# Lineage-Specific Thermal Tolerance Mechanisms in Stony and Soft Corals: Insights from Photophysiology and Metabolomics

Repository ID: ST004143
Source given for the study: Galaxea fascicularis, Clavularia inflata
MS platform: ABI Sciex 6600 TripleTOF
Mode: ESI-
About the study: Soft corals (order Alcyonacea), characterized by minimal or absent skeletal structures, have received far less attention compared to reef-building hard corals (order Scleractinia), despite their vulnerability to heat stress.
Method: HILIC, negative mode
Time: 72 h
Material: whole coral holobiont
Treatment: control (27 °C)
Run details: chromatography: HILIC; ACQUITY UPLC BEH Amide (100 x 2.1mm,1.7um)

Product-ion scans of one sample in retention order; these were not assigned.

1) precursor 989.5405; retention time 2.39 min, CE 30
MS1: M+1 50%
[935.5617, 8]
[929.5399, 87]
[929.4874, 42]
[806.5775, 14]
[673.3473, 100]
[673.3234, 74]
[655.3296, 25]
[653.3392, 6]
[397.1360, 94]
[327.2203, 13]
[275.2032, 12]
[273.1852, 8]

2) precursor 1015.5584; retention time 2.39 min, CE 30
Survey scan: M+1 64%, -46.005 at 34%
[1015.5573, 2]
[955.5540, 24]
[955.5136, 11]
[941.7075, 3]
[832.5736, 21]
[699.4175, 5]
[699.3571, 100]
[681.3392, 11]
[681.3181, 4]
[671.3221, 9]
[653.3270, 7]
[653.3073, 2]
[415.1497, 4]
[397.1321, 32]
[397.1101, 4]
[301.2145, 11]
[273.1828, 7]

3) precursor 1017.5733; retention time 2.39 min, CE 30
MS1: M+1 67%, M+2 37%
[957.5595, 100]
[955.5295, 3]
[701.3673, 2]
[700.3564, 4]
[699.3599, 23]
[681.3464, 50]
[673.3429, 18]
[655.3292, 30]
[415.1478, 3]
[397.1299, 19]
[379.1198, 12]
[301.2153, 22]
[275.2007, 11]

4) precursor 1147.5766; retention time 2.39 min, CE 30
[1147.5901, 100]
[1129.5752, 1]

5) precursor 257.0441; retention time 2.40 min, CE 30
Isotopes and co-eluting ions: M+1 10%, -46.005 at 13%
[96.9609, 16]
[79.9551, 9]
[61.9896, 100]
[60.9967, 9]
[59.0184, 6]
[42.0009, 3]

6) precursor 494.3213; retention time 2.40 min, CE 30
[494.3202, 100]
[423.2820, 12]
[405.2819, 9]
[405.2596, 5]
[283.2749, 3]
[283.2613, 13]
[152.9988, 1]
[135.9836, 1]
[78.9588, 5]
[61.9879, 3]

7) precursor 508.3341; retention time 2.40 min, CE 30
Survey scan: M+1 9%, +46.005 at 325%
[508.3288, 100]
[494.3129, 20]
[283.2802, 10]
[283.2554, 60]

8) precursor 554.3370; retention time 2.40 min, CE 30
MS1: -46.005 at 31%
[494.3301, 8]
[480.3066, 100]
[255.2286, 59]
[224.0670, 4]

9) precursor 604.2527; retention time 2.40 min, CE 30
[423.2968, 12]
[61.9894, 100]

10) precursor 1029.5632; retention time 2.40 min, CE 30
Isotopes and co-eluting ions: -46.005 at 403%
[846.6131, 100]
[834.5540, 25]
[832.5676, 50]
[699.3752, 51]
[685.3344, 56]
[681.3597, 56]
[667.3428, 55]
[415.1370, 9]
[397.1404, 9]
[301.2130, 56]

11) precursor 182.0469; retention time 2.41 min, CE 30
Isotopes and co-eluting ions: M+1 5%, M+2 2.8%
[98.9584, 6]
[96.9604, 100]
[95.9537, 12]
[79.9582, 15]

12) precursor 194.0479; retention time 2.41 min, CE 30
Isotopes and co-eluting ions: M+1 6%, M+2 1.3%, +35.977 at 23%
[96.9600, 100]

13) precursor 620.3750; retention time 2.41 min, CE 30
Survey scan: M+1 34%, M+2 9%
[546.3387, 100]
[540.2775, 3]
[436.2963, 2]
[327.2313, 86]
[326.1988, 5]
[283.2382, 19]
[236.1128, 6]
[218.1000, 11]
[199.1351, 4]
[59.0148, 4]

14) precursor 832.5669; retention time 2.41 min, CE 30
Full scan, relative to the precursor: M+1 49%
[832.5714, 100]
[814.6011, 1]
[800.5499, 12]
[780.5870, 1]
[770.6043, 1]
[758.6075, 10]
[744.5112, 1]
[744.4811, 8]
[712.5243, 1]
[711.5257, 1]
[702.4702, 1]
[685.4966, 1]
[436.2799, 1]
[418.2699, 1]
[413.2867, 1]
[364.1871, 1]
[363.2540, 1]
[325.2010, 1]
[283.1922, 1]

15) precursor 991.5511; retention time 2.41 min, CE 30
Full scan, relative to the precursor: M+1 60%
[931.6852, 3]
[931.6259, 3]
[931.5347, 100]
[699.3630, 3]
[681.3495, 4]
[681.3286, 3]
[673.3312, 27]
[655.3266, 67]
[629.3171, 5]
[397.1303, 17]
[379.1207, 14]
[301.2177, 6]
[275.2003, 26]

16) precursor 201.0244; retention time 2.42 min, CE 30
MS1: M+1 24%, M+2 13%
[59.0148, 100]

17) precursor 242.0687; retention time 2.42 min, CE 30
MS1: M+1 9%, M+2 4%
[168.0321, 100]
[96.9600, 84]
[79.9581, 3]
[61.9886, 50]
[59.0142, 48]

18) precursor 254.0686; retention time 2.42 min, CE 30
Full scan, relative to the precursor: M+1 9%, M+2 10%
[180.0324, 100]
[96.9596, 74]
[61.9887, 55]
[59.0141, 80]

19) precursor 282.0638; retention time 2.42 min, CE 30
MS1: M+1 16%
[96.9595, 42]
[87.0059, 100]
[61.9899, 17]

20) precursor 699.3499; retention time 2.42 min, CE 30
[639.2475, 6]
[496.4463, 28]
[495.4648, 5]
[495.4294, 10]
[415.1579, 17]
[415.1385, 17]
[397.1319, 100]
[301.2128, 30]
[257.2277, 7]
[235.0865, 12]
[179.0527, 7]
[161.0433, 11]

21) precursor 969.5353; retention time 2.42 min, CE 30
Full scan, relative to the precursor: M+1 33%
[969.5229, 100]
[909.5814, 4]
[909.5497, 10]
[786.5233, 1]
[774.5304, 3]
[699.3699, 1]
[699.3430, 1]
[699.3198, 1]
[681.3434, 4]
[667.3232, 2]
[655.3652, 1]
[655.3259, 4]
[651.3538, 1]
[633.3378, 4]
[415.1283, 1]
[397.1341, 1]
[397.1169, 2]
[379.1250, 2]
[301.2147, 4]
[287.2002, 2]
[275.2006, 1]
[275.1880, 1]
[235.0757, 1]

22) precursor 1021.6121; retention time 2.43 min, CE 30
[1018.2529, 4]
[961.6725, 7]
[961.5949, 47]
[961.5522, 27]
[933.5429, 4]
[826.5889, 10]
[826.5464, 7]
[725.3829, 5]
[707.3661, 11]
[707.3542, 10]
[700.3629, 6]
[677.3765, 5]
[651.3433, 6]
[651.3174, 2]
[633.3406, 11]
[399.1264, 4]
[397.1418, 7]
[379.1190, 7]
[327.2310, 10]
[302.2194, 2]
[301.2103, 5]
[276.2004, 3]
[61.9887, 100]

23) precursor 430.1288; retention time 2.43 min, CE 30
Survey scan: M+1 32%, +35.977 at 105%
[125.0256, 68]
[112.0409, 99]
[97.0276, 100]
[89.0262, 31]
[61.9890, 67]

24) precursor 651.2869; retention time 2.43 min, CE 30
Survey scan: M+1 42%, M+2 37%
[615.2913, 27]
[571.2899, 100]
[571.2607, 5]
[553.2516, 20]
[457.2056, 6]

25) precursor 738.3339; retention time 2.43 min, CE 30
[688.4918, 4]
[678.4872, 7]
[664.5001, 6]
[664.4880, 13]
[664.4169, 17]
[555.2813, 100]
[535.4727, 16]
[391.2311, 5]
[319.2215, 4]
[289.1679, 3]

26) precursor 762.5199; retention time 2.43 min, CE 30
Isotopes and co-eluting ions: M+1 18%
[702.5493, 3]
[688.5006, 100]
[688.4393, 24]
[688.4213, 9]
[559.4697, 58]
[555.2817, 6]
[303.2212, 5]
[255.2385, 11]
[253.2115, 8]
[59.0151, 2]

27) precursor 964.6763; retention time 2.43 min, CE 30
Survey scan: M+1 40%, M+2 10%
[964.6691, 39]
[904.6707, 63]
[904.6331, 29]
[890.6428, 100]
[890.5793, 9]
[874.6701, 19]
[874.6415, 24]
[858.6332, 9]
[842.6652, 2]
[842.6319, 32]
[813.5667, 3]
[802.5627, 87]
[661.5082, 3]
[476.3513, 11]

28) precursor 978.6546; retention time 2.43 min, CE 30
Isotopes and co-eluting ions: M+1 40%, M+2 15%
[978.6679, 77]
[918.6716, 23]
[918.6470, 40]
[918.6109, 40]
[904.6542, 42]
[904.6233, 100]
[890.6397, 9]
[888.6290, 9]
[888.6097, 44]
[886.5256, 23]
[872.5817, 18]
[856.6412, 14]
[856.5804, 9]
[816.5822, 9]
[816.5576, 40]
[816.5071, 77]
[802.5529, 9]
[490.3335, 10]
[379.1217, 3]

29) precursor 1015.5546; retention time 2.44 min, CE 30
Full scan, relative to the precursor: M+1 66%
[955.5364, 31]
[832.5637, 8]
[699.3502, 100]
[681.3459, 13]
[671.3190, 6]
[653.3110, 12]
[415.1421, 5]
[397.1325, 26]
[379.1214, 2]
[301.2119, 9]
[273.1831, 5]

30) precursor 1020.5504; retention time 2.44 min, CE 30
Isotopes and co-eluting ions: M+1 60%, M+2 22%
[1020.5516, 100]
[1017.2833, 1]
[960.5693, 11]
[960.5380, 1]
[960.5049, 1]
[959.5671, 1]
[955.5520, 1]
[832.5930, 1]
[708.3506, 1]
[702.3638, 2]
[701.3633, 1]
[700.3900, 1]
[699.3740, 1]
[683.3660, 2]
[683.3378, 1]
[682.3430, 2]
[681.3345, 2]
[676.3423, 1]
[675.3422, 2]
[674.3380, 1]
[658.3508, 3]
[657.3517, 2]
[657.3303, 1]
[656.3372, 1]
[399.1354, 1]
[397.1308, 1]
[380.1226, 1]
[379.1215, 2]
[302.2195, 1]
[302.2007, 1]
[301.2182, 2]
[277.2189, 1]
[275.1968, 1]
[61.9882, 27]

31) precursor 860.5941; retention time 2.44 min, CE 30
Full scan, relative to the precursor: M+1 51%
[860.5999, 100]
[828.5751, 11]
[772.5073, 4]
[744.4847, 1]
[464.3046, 1]
[446.3087, 1]
[413.2970, 1]
[364.1885, 1]
[363.2511, 1]
[325.2042, 1]

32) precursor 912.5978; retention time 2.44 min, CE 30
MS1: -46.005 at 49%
[912.6003, 31]
[862.6180, 100]
[860.6021, 53]
[859.8597, 6]
[853.5098, 4]
[838.5903, 8]
[830.6136, 5]
[830.5804, 4]
[828.5815, 22]
[772.5037, 5]
[743.5054, 8]

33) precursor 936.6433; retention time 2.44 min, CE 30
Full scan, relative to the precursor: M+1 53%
[936.6531, 52]
[877.5768, 5]
[876.6349, 53]
[862.7187, 2]
[862.6184, 100]
[846.6152, 42]
[830.5956, 3]
[830.5717, 8]
[817.5468, 2]
[814.5906, 49]
[774.5479, 16]
[774.5250, 74]
[682.3367, 3]
[652.3588, 3]
[634.3514, 4]
[633.4738, 3]
[633.3560, 2]
[589.4315, 5]
[466.3282, 4]
[448.3157, 19]
[397.1370, 4]
[392.2188, 3]
[379.1234, 3]
[365.2689, 3]
[325.2032, 3]
[301.2084, 3]
[222.0580, 2]

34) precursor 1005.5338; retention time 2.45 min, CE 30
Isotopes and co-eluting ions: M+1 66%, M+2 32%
[1005.5357, 100]
[969.5321, 2]
[959.5878, 3]
[959.5748, 2]
[957.5849, 1]
[700.3414, 1]
[699.3436, 1]
[682.3596, 1]
[681.3730, 1]
[681.3416, 2]
[673.3547, 7]
[655.3610, 2]
[415.1431, 1]
[379.1384, 2]
[379.1043, 2]
[301.2306, 2]
[301.2124, 1]
[275.2010, 1]

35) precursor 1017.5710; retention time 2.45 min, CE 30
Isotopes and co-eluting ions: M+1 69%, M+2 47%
[957.5576, 100]
[701.3739, 2]
[699.3572, 29]
[681.3494, 43]
[673.3427, 14]
[655.3293, 38]
[415.1433, 2]
[397.1318, 18]
[379.1197, 12]
[301.2166, 21]
[275.1990, 13]

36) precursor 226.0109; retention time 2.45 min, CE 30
[94.0611, 37]
[92.0498, 74]
[87.0080, 96]
[41.9996, 100]

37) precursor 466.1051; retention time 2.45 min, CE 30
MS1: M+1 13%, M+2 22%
[283.2580, 38]
[140.0117, 26]
[125.0199, 100]
[97.0279, 55]
[89.0232, 84]
[78.9588, 99]

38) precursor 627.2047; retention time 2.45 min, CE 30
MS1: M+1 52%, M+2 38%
[627.2063, 100]
[595.1815, 10]
[551.2106, 4]
[551.1901, 6]
[551.1679, 1]

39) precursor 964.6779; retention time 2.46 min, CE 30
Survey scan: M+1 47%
[964.6639, 27]
[904.6610, 100]
[904.6166, 8]
[890.6931, 10]
[890.6468, 98]
[890.5839, 6]
[874.6781, 6]
[874.6484, 35]
[874.6161, 4]
[842.6506, 11]
[842.6246, 14]
[842.6088, 14]
[802.5429, 89]
[661.5061, 10]
[476.3543, 9]
[413.2951, 4]
[222.0478, 5]

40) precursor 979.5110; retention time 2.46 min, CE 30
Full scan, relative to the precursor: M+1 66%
[979.5204, 100]
[943.5583, 1]
[943.5153, 2]
[919.6555, 4]
[919.6392, 2]
[919.6090, 4]
[905.6421, 6]
[905.5865, 1]
[904.6303, 2]
[904.5923, 2]
[889.6628, 1]
[889.6314, 7]
[857.6028, 1]
[817.5454, 3]
[817.5202, 4]
[784.5515, 3]
[675.5047, 2]
[675.3187, 2]
[490.3340, 1]
[397.1239, 4]
